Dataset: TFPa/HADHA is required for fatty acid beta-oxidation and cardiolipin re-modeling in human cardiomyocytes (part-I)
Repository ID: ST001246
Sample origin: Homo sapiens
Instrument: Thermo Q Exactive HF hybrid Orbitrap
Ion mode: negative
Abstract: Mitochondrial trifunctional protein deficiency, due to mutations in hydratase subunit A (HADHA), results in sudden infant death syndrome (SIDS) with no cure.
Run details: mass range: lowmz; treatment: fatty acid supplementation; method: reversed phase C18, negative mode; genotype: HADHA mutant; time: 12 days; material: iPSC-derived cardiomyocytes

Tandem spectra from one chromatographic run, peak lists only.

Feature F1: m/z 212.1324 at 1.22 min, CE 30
92.049,"298"|134.027,"68"|136.043,"240"|141.000,"315"|146.097,"479"|148.112,"999"|156.011,"202"|212.134,"60"

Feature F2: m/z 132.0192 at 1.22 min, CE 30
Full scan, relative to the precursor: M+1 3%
77.013,"999"|91.028,"339"|132.019,"311"

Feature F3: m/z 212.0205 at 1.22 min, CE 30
92.049,"285"|136.043,"214"|141.000,"322"|146.096,"477"|148.112,"999"|156.011,"245"

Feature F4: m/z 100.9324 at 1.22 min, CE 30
94.105,"11"|100.932,"999"

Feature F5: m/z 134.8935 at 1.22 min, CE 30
99.924,"14"|134.894,"999"

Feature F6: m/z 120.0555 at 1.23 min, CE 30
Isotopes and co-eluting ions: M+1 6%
83.689,"68"|106.910,"71"|120.055,"999"

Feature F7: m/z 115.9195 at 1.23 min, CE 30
89.013,"606"|97.060,"125"|99.924,"160"|112.035,"105"|115.919,"999"

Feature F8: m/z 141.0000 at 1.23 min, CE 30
94.334,"924"|97.668,"955"|100.016,"999"|138.445,"874"

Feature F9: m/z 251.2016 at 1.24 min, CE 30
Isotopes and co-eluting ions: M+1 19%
220.775,"25"|251.202,"999"

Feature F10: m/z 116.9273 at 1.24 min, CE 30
90.008,"18"|99.925,"245"|116.927,"999"

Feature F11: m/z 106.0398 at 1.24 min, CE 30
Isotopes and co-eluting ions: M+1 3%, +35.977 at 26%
90.009,"31"|106.040,"999"

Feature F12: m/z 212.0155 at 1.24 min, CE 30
92.049,"282"|134.027,"59"|136.042,"202"|141.000,"290"|146.097,"465"|148.112,"999"|156.011,"186"

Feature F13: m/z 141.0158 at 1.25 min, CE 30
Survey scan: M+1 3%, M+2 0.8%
73.039,"550"|105.242,"643"|110.587,"471"|123.517,"528"|141.020,"999"

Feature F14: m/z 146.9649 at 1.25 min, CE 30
72.851,"999"|101.116,"776"|139.828,"832"

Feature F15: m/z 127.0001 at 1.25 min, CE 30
87.707,"999"

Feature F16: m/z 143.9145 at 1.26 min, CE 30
99.925,"999"|143.914,"139"

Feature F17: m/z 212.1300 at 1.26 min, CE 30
92.049,"309"|134.027,"61"|136.043,"240"|141.000,"326"|146.097,"468"|148.112,"999"|156.011,"224"

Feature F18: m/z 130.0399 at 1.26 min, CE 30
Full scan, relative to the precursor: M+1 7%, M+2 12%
71.228,"122"|71.599,"142"|75.811,"138"|89.013,"601"|130.040,"999"

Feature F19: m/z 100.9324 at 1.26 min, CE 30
99.056,"12"|100.932,"999"

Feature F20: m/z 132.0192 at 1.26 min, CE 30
77.013,"999"|91.029,"932"

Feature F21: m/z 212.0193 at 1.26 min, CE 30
92.049,"300"|136.043,"227"|141.000,"291"|146.097,"435"|148.112,"999"|156.012,"213"

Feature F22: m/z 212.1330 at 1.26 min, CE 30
92.049,"259"|134.027,"65"|136.043,"197"|141.000,"280"|146.097,"460"|148.112,"999"|156.011,"177"|212.136,"80"

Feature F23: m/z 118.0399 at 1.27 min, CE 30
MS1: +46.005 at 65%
91.029,"472"|95.902,"93"|100.925,"487"|118.040,"999"

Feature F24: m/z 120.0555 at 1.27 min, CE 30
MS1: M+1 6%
94.087,"57"|112.846,"71"|120.055,"999"

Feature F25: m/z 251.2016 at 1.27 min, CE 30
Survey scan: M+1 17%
87.805,"11"|111.851,"10"|204.117,"10"|219.512,"17"|251.202,"999"

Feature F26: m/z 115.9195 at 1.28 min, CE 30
89.013,"643"|99.924,"127"|115.920,"999"

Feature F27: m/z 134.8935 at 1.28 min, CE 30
99.413,"14"|100.675,"13"|118.468,"13"|126.299,"13"|134.894,"999"

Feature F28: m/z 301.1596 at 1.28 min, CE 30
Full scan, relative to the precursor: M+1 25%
103.051,"11"|136.965,"11"|220.778,"17"|286.137,"260"|301.160,"999"

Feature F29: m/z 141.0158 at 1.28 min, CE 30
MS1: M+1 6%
92.887,"211"|114.008,"281"|141.019,"999"

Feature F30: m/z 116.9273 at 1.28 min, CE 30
90.008,"24"|99.925,"240"|116.927,"999"
